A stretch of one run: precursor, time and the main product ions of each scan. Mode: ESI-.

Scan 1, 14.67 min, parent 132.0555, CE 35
strong (>30%): 67.0290 91.0289 105.0446 132.0556
medium (5-30%): 65.0133 81.0445 88.0390 93.0000

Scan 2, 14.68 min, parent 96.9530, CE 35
strong (>30%): 79.9561

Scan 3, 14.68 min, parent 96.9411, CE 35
strong (>30%): 79.9561

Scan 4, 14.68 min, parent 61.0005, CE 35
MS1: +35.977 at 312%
strong (>30%): 60.9918

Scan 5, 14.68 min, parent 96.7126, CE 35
strong (>30%): 79.9561

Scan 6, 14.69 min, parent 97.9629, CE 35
strong (>30%): 97.9628
medium (5-30%): 80.9555 81.9519

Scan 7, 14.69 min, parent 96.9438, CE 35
strong (>30%): 79.9561

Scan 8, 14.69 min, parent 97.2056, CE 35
strong (>30%): 79.9561

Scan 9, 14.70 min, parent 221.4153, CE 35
strong (>30%): 138.9365 140.9324
medium (5-30%): 68.0194 95.1036 96.9589 98.9546 104.8767 139.9360 140.9408

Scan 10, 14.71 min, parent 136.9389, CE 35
strong (>30%): 136.9389

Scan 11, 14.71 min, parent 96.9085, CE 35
strong (>30%): 79.9561

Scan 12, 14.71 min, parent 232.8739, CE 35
strong (>30%): 96.9588 152.9165 232.8738
medium (5-30%): 170.9272

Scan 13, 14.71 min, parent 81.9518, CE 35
strong (>30%): 81.9519
weak (<5%): 64.0180 65.9972 66.0084

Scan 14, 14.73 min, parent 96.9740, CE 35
strong (>30%): 79.9561

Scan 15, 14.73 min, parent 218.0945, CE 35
strong (>30%): 137.9397 138.9364
medium (5-30%): 96.9589 97.9583 98.9547 136.9390

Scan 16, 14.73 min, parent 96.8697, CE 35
strong (>30%): 79.9561

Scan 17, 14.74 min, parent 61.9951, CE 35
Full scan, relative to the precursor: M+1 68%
strong (>30%): 61.9871
medium (5-30%): 61.9951

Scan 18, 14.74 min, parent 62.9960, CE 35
strong (>30%): 62.9961
weak (<5%): 60.0000

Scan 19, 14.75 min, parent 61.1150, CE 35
strong (>30%): 60.9918

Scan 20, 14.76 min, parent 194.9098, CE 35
strong (>30%): 96.9589

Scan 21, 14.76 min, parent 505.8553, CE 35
strong (>30%): 96.9588 194.9267
weak (<5%): 220.9445 292.8948

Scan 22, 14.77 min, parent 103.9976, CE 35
strong (>30%): 60.0078
medium (5-30%): 89.9574 90.1174 101.9347

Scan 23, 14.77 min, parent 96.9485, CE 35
strong (>30%): 79.9561

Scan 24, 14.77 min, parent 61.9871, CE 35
strong (>30%): 61.9871
medium (5-30%): 61.9951

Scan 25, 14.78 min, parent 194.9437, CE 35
strong (>30%): 96.9588

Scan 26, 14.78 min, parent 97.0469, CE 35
strong (>30%): 79.9561

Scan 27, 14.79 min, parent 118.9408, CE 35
strong (>30%): 118.9409
medium (5-30%): 95.9510

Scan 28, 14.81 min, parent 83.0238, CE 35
strong (>30%): 83.0238
weak (<5%): 68.0003 70.0621 73.0961

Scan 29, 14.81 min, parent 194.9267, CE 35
strong (>30%): 96.9588

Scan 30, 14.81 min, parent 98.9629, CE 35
strong (>30%): 98.9628
medium (5-30%): 81.9518

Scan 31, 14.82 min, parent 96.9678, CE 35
strong (>30%): 79.9561

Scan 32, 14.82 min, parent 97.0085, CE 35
strong (>30%): 79.9561

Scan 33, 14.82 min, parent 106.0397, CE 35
strong (>30%): 106.0398
medium (5-30%): 64.0180 65.0133
weak (<5%): 53.0645 59.9952 73.9519 79.0288

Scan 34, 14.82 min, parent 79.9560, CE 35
strong (>30%): 79.9561

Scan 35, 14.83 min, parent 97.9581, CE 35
strong (>30%): 97.9582
weak (<5%): 80.9554 81.9518

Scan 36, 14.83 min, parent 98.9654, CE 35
strong (>30%): 98.9628
medium (5-30%): 81.9519

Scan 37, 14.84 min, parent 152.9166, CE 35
strong (>30%): 152.9166

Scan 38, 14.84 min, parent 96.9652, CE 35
strong (>30%): 79.9561

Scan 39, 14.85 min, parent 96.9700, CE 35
strong (>30%): 79.9561

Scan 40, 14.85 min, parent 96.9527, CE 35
strong (>30%): 79.9561

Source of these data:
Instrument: Q Exactive
Latitude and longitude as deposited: 48.15 N, 123.01 W
Dose: 90 nM
Material: marine particulate matter on filter
Setting: Puget Sound seawater, 8 m depth, summer
Treatment: 13C7,15N-labelled homarine
Time: 48 hours
Method: HILIC negative mode DDA
Data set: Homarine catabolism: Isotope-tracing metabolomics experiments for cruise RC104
